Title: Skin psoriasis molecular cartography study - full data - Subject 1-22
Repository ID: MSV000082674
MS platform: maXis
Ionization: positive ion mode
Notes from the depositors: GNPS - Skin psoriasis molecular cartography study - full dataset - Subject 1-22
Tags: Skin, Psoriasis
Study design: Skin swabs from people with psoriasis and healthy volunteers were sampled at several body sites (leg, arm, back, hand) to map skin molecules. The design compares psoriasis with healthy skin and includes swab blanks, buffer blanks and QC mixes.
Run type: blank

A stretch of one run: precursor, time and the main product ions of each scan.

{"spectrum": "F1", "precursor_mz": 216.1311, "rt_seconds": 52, "productMz": [137.0594, 151.0767, 154.0960, 155.0660, 157.0831, 159.1058, 170.0860, 173.0510, 174.1177, 197.0416, 198.1217, 199.0615, 199.1017, 216.1305], "abundance": [38, 39, 35, 32, 40, 38, 37, 34, 33, 44, 106, 43, 48, 1000]}

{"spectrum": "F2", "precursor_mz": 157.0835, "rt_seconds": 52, "productMz": [98.0618, 102.0540, 102.0930, 113.0591, 120.9475, 121.1005, 138.0245, 139.0380, 139.0708, 141.0060, 141.0563, 157.0834], "abundance": [15, 19, 37, 17, 18, 29, 25, 18, 7, 15, 20, 1000]}

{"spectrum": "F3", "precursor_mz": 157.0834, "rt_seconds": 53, "productMz": [85.0657, 93.0761, 95.0506, 111.0919, 112.0482, 122.9932, 123.1182, 139.0394, 139.1092, 141.0522, 141.0965, 146.9946, 151.9903, 157.0838], "abundance": [32, 39, 30, 29, 28, 40, 48, 26, 36, 31, 44, 27, 25, 1000]}

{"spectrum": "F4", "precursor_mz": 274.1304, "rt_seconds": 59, "productMz": [104.0691, 116.0712, 131.0464, 150.1145, 158.1176, 174.0559, 186.1205, 216.0832, 229.0624, 233.1832, 256.1161, 257.1284, 258.0950, 274.1301], "abundance": [66, 64, 55, 57, 58, 54, 97, 59, 81, 66, 125, 138, 109, 1000]}

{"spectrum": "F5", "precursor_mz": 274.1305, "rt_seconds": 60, "productMz": [109.1000, 114.0529, 144.1056, 170.0833, 184.0659, 186.1139, 196.1021, 207.0180, 256.1253, 257.1069, 257.1362, 258.0955, 272.1786, 274.1287], "abundance": [46, 50, 56, 73, 45, 106, 49, 49, 171, 49, 57, 59, 46, 1000]}

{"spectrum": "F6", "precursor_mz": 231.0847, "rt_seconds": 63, "productMz": [86.1002, 88.0411, 115.1042, 123.0807, 126.0502, 151.0799, 189.0381, 197.0889, 197.1191, 212.1101, 213.0769, 215.0284, 215.1868, 231.0844], "abundance": [113, 143, 140, 103, 120, 107, 119, 135, 122, 103, 125, 147, 109, 1000]}

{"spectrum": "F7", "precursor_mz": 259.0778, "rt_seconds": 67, "productMz": [87.0782, 102.0232, 123.1166, 128.0573, 131.0830, 143.1084, 181.0840, 200.1299, 225.1499, 241.2161, 243.0837, 243.1568, 257.2491, 259.0793], "abundance": [27, 34, 28, 27, 43, 43, 31, 29, 29, 31, 30, 28, 34, 1000]}

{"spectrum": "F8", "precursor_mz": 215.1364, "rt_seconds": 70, "productMz": [97.0666, 98.0077, 124.0606, 125.0961, 141.0679, 154.1220, 169.1059, 178.0593, 179.1189, 196.1075, 197.0814, 197.1205, 198.1238, 215.1345], "abundance": [154, 124, 151, 138, 150, 151, 146, 157, 156, 162, 247, 417, 218, 1000]}

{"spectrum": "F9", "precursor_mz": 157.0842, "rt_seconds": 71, "productMz": [87.0984, 100.0491, 102.0933, 111.0782, 112.0729, 113.0564, 115.0294, 115.0751, 120.9791, 138.1013, 139.0754, 141.0910, 154.9564, 157.0838], "abundance": [44, 49, 37, 103, 78, 43, 40, 55, 46, 54, 104, 41, 37, 1000]}

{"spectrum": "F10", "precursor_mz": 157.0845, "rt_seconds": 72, "productMz": [85.0635, 86.0959, 87.1001, 97.0649, 98.0695, 102.9713, 111.0859, 112.0781, 115.0771, 121.0611, 134.0157, 139.0784, 140.0787, 157.0842], "abundance": [36, 146, 50, 105, 30, 29, 49, 44, 33, 44, 31, 39, 33, 1000]}

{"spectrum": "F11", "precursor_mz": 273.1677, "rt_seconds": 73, "productMz": [107.0854, 149.1109, 158.0815, 171.1072, 186.1160, 193.1175, 211.0938, 212.1104, 228.1244, 236.1435, 239.1653, 255.1403, 256.1187, 273.1661], "abundance": [47, 61, 51, 52, 85, 51, 51, 51, 49, 60, 48, 53, 106, 1000]}

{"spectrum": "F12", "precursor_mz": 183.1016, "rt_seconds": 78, "productMz": [99.0427, 109.1045, 136.0709, 137.0612, 137.0956, 139.0758, 140.0303, 156.1401, 165.0928, 166.0386, 167.0691, 167.1059, 175.0749, 183.0986], "abundance": [170, 163, 119, 90, 109, 198, 122, 169, 450, 117, 261, 269, 104, 1000]}

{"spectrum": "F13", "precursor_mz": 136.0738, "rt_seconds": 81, "productMz": [109.1018, 122.0688, 136.0736], "abundance": [68, 84, 1000]}

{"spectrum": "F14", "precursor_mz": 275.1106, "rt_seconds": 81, "productMz": [119.0717, 131.0476, 160.1316, 165.0566, 176.0801, 186.1182, 207.0238, 210.1178, 212.1235, 230.0589, 256.1176, 257.0974, 273.1660, 275.1105], "abundance": [43, 44, 52, 44, 36, 49, 42, 36, 35, 39, 120, 45, 376, 1000]}

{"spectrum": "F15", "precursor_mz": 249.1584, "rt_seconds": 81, "productMz": [114.0909, 125.1035, 136.0743, 136.1181, 165.9927, 168.0699, 171.0646, 179.1039, 181.0377, 194.0807, 210.1235, 231.0816, 233.0989, 249.1584], "abundance": [146, 74, 745, 66, 69, 63, 65, 67, 65, 65, 67, 73, 67, 1000]}

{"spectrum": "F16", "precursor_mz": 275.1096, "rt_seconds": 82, "productMz": [99.1153, 103.0535, 107.0831, 110.0657, 140.1116, 185.0962, 214.0989, 215.0899, 217.1069, 231.0560, 241.1398, 256.1291, 273.1656, 275.1103], "abundance": [25, 30, 24, 26, 22, 32, 35, 27, 117, 26, 38, 38, 279, 1000]}

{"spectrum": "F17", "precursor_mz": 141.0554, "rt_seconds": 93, "productMz": [82.0252, 94.0734, 95.0540, 104.9680, 105.0224, 113.0560, 123.0759, 131.0697, 141.0534], "abundance": [254, 380, 357, 261, 113, 708, 708, 415, 1000]}

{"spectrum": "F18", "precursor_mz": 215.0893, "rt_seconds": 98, "productMz": [99.0379, 121.0239, 163.0751, 169.0846, 173.1033, 179.0774, 181.0877, 181.1342, 197.1457, 198.0368, 198.1253, 199.0944, 200.1051, 215.0889], "abundance": [72, 38, 33, 37, 39, 113, 167, 31, 51, 43, 53, 48, 33, 1000]}

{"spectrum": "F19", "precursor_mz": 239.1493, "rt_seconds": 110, "productMz": [87.0428, 89.0620, 103.0419, 109.0986, 118.1210, 119.0725, 133.0869, 147.0648, 163.0756, 165.0729, 166.0535, 177.1117, 223.1170, 239.1485], "abundance": [129, 408, 153, 91, 109, 104, 603, 351, 189, 101, 114, 137, 770, 1000]}

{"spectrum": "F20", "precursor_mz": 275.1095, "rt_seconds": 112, "productMz": [149.1017, 155.1118, 193.0426, 203.0764, 216.1255, 217.1073, 223.1381, 239.1170, 257.0607, 257.1013, 259.1165, 267.0779, 273.1632, 275.1110], "abundance": [30, 24, 20, 29, 58, 26, 21, 29, 20, 21, 21, 24, 156, 1000]}

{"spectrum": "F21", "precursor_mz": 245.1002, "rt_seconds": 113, "productMz": [85.0304, 97.1032, 99.0458, 140.1072, 158.1148, 187.0961, 209.1577, 226.1250, 227.0870, 227.1204, 229.0677, 229.1066, 243.1219, 245.0985], "abundance": [35, 28, 39, 27, 48, 82, 37, 35, 47, 40, 28, 32, 27, 1000]}

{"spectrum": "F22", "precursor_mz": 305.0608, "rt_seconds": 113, "productMz": [161.0666, 199.0998, 199.1897, 207.0771, 213.1213, 219.0897, 258.1244, 273.1388, 285.2779, 287.1649, 303.1042, 303.1563, 303.1858, 305.0625], "abundance": [169, 172, 169, 177, 243, 169, 175, 226, 177, 327, 432, 211, 376, 1000]}

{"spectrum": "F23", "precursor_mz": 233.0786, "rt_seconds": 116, "productMz": [93.0731, 101.1078, 111.0462, 113.0595, 123.0774, 163.0774, 174.0536, 197.0778, 199.0954, 200.0974, 217.1060, 217.1561, 218.1089, 233.0770], "abundance": [89, 105, 95, 117, 94, 213, 100, 142, 118, 111, 462, 96, 132, 1000]}

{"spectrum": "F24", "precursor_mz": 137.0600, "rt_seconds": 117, "productMz": [79.0557, 81.0695, 93.0664, 101.9876, 109.0635, 109.1004, 110.0676, 120.0417, 125.9593, 127.0734, 137.0612], "abundance": [72, 102, 85, 51, 239, 61, 142, 50, 47, 135, 1000]}

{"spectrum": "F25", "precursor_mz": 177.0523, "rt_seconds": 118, "productMz": [90.9459, 97.9691, 117.0907, 121.0981, 141.0533, 141.0899, 142.0889, 143.1036, 159.0989, 159.1314, 159.9706, 161.0875, 166.0516, 177.0509], "abundance": [59, 90, 73, 81, 72, 433, 94, 81, 193, 100, 179, 191, 150, 1000]}

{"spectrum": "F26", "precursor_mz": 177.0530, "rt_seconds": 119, "productMz": [119.0458, 129.9789, 131.9739, 134.0453, 135.1186, 136.0384, 139.9697, 142.0642, 153.9561, 155.9793, 159.1033, 159.9677, 161.0842, 177.0526], "abundance": [54, 55, 83, 63, 75, 65, 88, 102, 62, 49, 56, 127, 107, 1000]}

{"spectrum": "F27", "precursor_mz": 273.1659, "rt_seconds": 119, "productMz": [109.1019, 114.0587, 148.0792, 149.1327, 193.0899, 195.0402, 195.1370, 210.0263, 254.1406, 255.1261, 256.0948, 256.1662, 257.0529, 273.1655], "abundance": [53, 64, 63, 56, 72, 75, 96, 53, 112, 98, 58, 81, 58, 1000]}

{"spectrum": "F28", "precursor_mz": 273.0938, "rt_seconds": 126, "productMz": [103.0520, 130.0900, 132.9951, 149.1335, 158.0897, 163.0766, 168.1008, 198.0726, 215.0863, 243.1345, 254.1334, 255.0864, 262.1344, 273.0951], "abundance": [6, 6, 6, 6, 6, 7, 8, 6, 12, 7, 9, 8, 10, 1000]}

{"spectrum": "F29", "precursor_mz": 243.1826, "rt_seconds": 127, "productMz": [102.0910, 117.0733, 121.1023, 123.1182, 124.1208, 127.0684, 197.1336, 199.0073, 207.0651, 207.1001, 225.0766, 226.1062, 227.1998, 243.1816], "abundance": [793, 40, 33, 338, 57, 36, 49, 50, 37, 88, 54, 34, 33, 1000]}

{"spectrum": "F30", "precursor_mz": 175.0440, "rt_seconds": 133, "productMz": [97.0634, 100.9928, 111.0194, 113.0461, 114.0644, 120.0234, 123.0839, 128.0756, 133.0339, 137.0345, 146.0400, 153.0531, 155.0533, 175.0438], "abundance": [55, 62, 65, 74, 90, 70, 55, 57, 167, 68, 531, 65, 131, 1000]}

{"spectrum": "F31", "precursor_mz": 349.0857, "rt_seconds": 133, "productMz": [175.0827, 195.0600, 196.1290, 201.0989, 203.0569, 207.0630, 221.0714, 233.0654, 291.0759, 305.0907, 333.2985, 347.1276, 347.2043, 349.0855], "abundance": [32, 27, 24, 43, 36, 35, 73, 48, 89, 178, 44, 162, 68, 1000]}

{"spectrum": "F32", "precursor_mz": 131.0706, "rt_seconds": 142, "productMz": [77.0580, 86.0984, 103.0764, 131.0704], "abundance": [71, 64, 466, 1000]}

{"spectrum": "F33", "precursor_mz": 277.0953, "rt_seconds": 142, "productMz": [86.0613, 99.0436, 133.0185, 142.0754, 151.0259, 191.0618, 205.0852, 209.0717, 240.0928, 241.1087, 243.0687, 247.0931, 249.1020, 277.0943], "abundance": [71, 132, 80, 76, 65, 201, 64, 163, 68, 72, 67, 119, 228, 1000]}

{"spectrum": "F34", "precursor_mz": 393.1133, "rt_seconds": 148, "productMz": [189.1176, 225.0667, 229.0384, 234.0352, 234.1696, 277.0901, 280.1414, 347.1584, 391.0745, 391.1546, 391.1890, 391.2174, 391.2773, 393.1146], "abundance": [95, 100, 110, 100, 102, 106, 123, 108, 113, 355, 153, 97, 119, 1000]}

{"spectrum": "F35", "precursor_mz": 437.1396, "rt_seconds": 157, "productMz": [189.0434, 207.0592, 255.1265, 277.1080, 278.1079, 375.2072, 379.1284, 393.1764, 419.1913, 420.1639, 435.1466, 435.1748, 435.2131, 437.1400], "abundance": [63, 74, 55, 76, 62, 47, 64, 51, 90, 86, 74, 122, 114, 1000]}

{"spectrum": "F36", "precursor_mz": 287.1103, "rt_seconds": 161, "productMz": [121.1005, 123.1157, 163.0804, 189.1235, 215.0887, 224.1052, 229.1057, 253.1110, 254.0885, 269.1392, 270.1365, 276.1028, 285.1048, 287.1099], "abundance": [9, 7, 6, 6, 113, 9, 18, 7, 6, 6, 8, 6, 6, 1000]}

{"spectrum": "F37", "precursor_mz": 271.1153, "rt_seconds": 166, "productMz": [142.1225, 147.1158, 171.0742, 171.1162, 193.0846, 207.0634, 207.0964, 211.0932, 213.1098, 225.1512, 234.0841, 236.1344, 269.0938, 271.1149], "abundance": [8, 10, 11, 9, 14, 9, 11, 9, 11, 10, 11, 11, 12, 1000]}

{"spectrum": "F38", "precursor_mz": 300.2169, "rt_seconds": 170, "productMz": [106.0649, 132.0460, 180.0822, 181.0879, 197.1081, 198.1152, 208.0643, 225.1040, 225.1514, 226.1024, 276.1684, 281.1953, 282.1435, 300.2156], "abundance": [355, 225, 57, 58, 339, 52, 163, 1000, 56, 129, 50, 106, 55, 493]}

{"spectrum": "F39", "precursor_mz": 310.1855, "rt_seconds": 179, "productMz": [89.0574, 103.0402, 117.0561, 117.0905, 133.0848, 176.1368, 214.1243, 235.1194, 289.1260, 293.1620, 294.1648, 295.1727, 308.1398, 310.1858], "abundance": [135, 615, 303, 341, 154, 131, 134, 156, 154, 1000, 215, 356, 132, 654]}

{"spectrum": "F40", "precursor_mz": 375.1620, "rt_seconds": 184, "productMz": [93.0694, 208.0585, 245.0701, 245.1305, 258.1293, 259.1083, 303.1417, 304.1495, 316.2111, 317.1595, 360.1413, 373.1823, 373.2343, 375.1619], "abundance": [8, 11, 8, 13, 8, 13, 279, 34, 9, 52, 9, 13, 10, 1000]}

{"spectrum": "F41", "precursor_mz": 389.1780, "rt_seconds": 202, "productMz": [103.0387, 133.0865, 170.1183, 177.1102, 235.1163, 254.1394, 259.1520, 272.1473, 317.1569, 318.1573, 331.1718, 343.1759, 387.2284, 389.1776], "abundance": [28, 17, 10, 15, 10, 23, 33, 28, 384, 60, 47, 11, 11, 1000]}

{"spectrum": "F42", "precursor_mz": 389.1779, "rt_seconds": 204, "productMz": [103.0371, 103.0746, 192.0649, 215.0515, 221.1493, 259.1484, 260.1566, 317.1573, 318.1642, 327.1993, 331.1759, 353.1111, 387.1944, 389.1776], "abundance": [52, 17, 36, 18, 27, 32, 16, 264, 45, 16, 88, 18, 22, 1000]}

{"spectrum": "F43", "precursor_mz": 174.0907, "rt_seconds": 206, "productMz": [109.1028, 110.1042, 115.0280, 125.0562, 132.0631, 134.0592, 139.1098, 145.0719, 151.0453, 153.0635, 154.0747, 155.1023, 157.1223, 174.0911], "abundance": [45, 35, 33, 35, 33, 162, 56, 121, 39, 113, 253, 69, 120, 1000]}

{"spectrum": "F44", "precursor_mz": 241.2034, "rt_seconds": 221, "productMz": [84.0828, 93.0694, 95.0873, 116.1112, 121.1010, 123.1159, 124.1197, 132.0450, 139.1156, 140.1442, 195.0886, 203.1294, 225.1458, 241.2032], "abundance": [13, 10, 36, 10, 9, 266, 36, 12, 17, 51, 10, 10, 9, 1000]}

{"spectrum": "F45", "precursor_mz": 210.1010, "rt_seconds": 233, "productMz": [105.0350, 125.0565, 145.0688, 147.1161, 149.0612, 151.1154, 153.0651, 154.0733, 163.0798, 174.0910, 191.0559, 191.1060, 193.1436, 210.1005], "abundance": [106, 104, 203, 62, 341, 70, 70, 350, 94, 753, 78, 66, 68, 1000]}

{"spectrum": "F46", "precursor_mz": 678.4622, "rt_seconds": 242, "productMz": [103.0404, 117.0912, 133.0869, 175.1327, 177.1113, 233.1751, 371.2247, 429.2656, 661.4351, 662.4384, 675.3551, 676.3558, 676.4121, 678.4628], "abundance": [32, 172, 89, 68, 43, 35, 47, 33, 88, 53, 50, 32, 281, 1000]}

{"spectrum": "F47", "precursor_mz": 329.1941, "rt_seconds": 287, "productMz": [89.0564, 103.0397, 157.1238, 163.0723, 175.1378, 247.0558, 263.1995, 271.1827, 271.2325, 282.1580, 309.1626, 313.1836, 327.6904, 329.1930], "abundance": [6, 11, 7, 7, 6, 6, 13, 18, 7, 7, 10, 8, 7, 1000]}

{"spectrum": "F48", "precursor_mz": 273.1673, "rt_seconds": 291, "productMz": [99.0274, 127.0819, 153.0416, 171.0787, 176.0667, 189.0192, 194.0861, 205.0368, 205.1190, 213.2122, 227.1236, 255.1551, 255.2256, 273.1674], "abundance": [23, 12, 11, 13, 15, 11, 10, 10, 13, 13, 11, 13, 10, 1000]}

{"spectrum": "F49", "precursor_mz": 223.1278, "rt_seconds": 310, "productMz": [135.0574, 154.0738, 167.0816, 172.0757, 174.0910, 181.0792, 182.0870, 183.0965, 191.0575, 202.1036, 203.0659, 207.1718, 209.0681, 223.1272], "abundance": [43, 40, 40, 42, 261, 42, 70, 48, 194, 1000, 54, 60, 83, 806]}

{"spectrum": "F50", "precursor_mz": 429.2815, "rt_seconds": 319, "productMz": [117.0916, 133.0664, 385.2203, 387.2334, 427.2655, 429.2814], "abundance": [22, 14, 29, 31, 548, 1000]}

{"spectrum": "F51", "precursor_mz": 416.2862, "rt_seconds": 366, "productMz": [99.0800, 117.0547, 117.0910, 118.0587, 135.0660, 157.1220, 175.0972, 175.1325, 176.1367, 233.1742, 234.1778, 251.1507, 291.2152, 349.2560], "abundance": [64, 1000, 675, 72, 73, 45, 111, 646, 77, 350, 38, 37, 112, 70]}

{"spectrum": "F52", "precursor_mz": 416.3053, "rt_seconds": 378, "productMz": [99.0808, 115.0756, 117.0910, 118.0945, 135.1008, 146.1130, 175.1326, 176.1365, 204.1549, 233.1744, 234.1790, 291.2167, 309.2278, 349.2598], "abundance": [49, 47, 1000, 80, 41, 51, 738, 54, 33, 393, 59, 121, 40, 63]}

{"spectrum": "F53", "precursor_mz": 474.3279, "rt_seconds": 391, "productMz": [99.0814, 103.0761, 117.0548, 117.0910, 118.0599, 131.0712, 135.0649, 175.0987, 175.1330, 176.1387, 233.1756, 291.2165, 349.2580, 438.2878], "abundance": [40, 43, 1000, 615, 64, 202, 65, 53, 388, 43, 217, 52, 39, 45]}

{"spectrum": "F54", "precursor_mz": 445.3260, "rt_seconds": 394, "productMz": [99.0804, 115.0753, 117.0909, 118.0951, 135.1028, 146.1115, 175.1327, 176.1361, 204.1560, 233.1752, 234.1800, 291.2167, 349.2613, 407.2983], "abundance": [40, 69, 1000, 62, 42, 43, 728, 44, 39, 367, 51, 121, 55, 39]}

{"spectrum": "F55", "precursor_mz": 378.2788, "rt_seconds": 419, "productMz": [99.0806, 101.0995, 115.0754, 117.0911, 118.0960, 135.1018, 157.1230, 158.1246, 175.1331, 233.1738, 251.1839, 291.2150, 309.2269, 349.2591], "abundance": [442, 50, 265, 1000, 81, 49, 237, 82, 574, 364, 66, 85, 63, 63]}

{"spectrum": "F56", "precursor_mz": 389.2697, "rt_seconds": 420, "productMz": [81.0305, 99.0802, 101.0951, 115.0753, 117.0910, 118.0943, 157.1223, 158.1252, 175.1322, 176.1347, 215.1636, 233.1748, 291.2155, 371.2379], "abundance": [179, 543, 79, 229, 1000, 82, 836, 97, 721, 91, 136, 457, 169, 82]}

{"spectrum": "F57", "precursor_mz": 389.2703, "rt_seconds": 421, "productMz": [81.0312, 81.0713, 99.0800, 115.0751, 117.0911, 157.1223, 158.1249, 175.1332, 176.1372, 215.1657, 233.1741, 234.1788, 291.2163, 371.2381], "abundance": [162, 80, 683, 183, 1000, 929, 139, 735, 127, 161, 524, 72, 208, 90]}
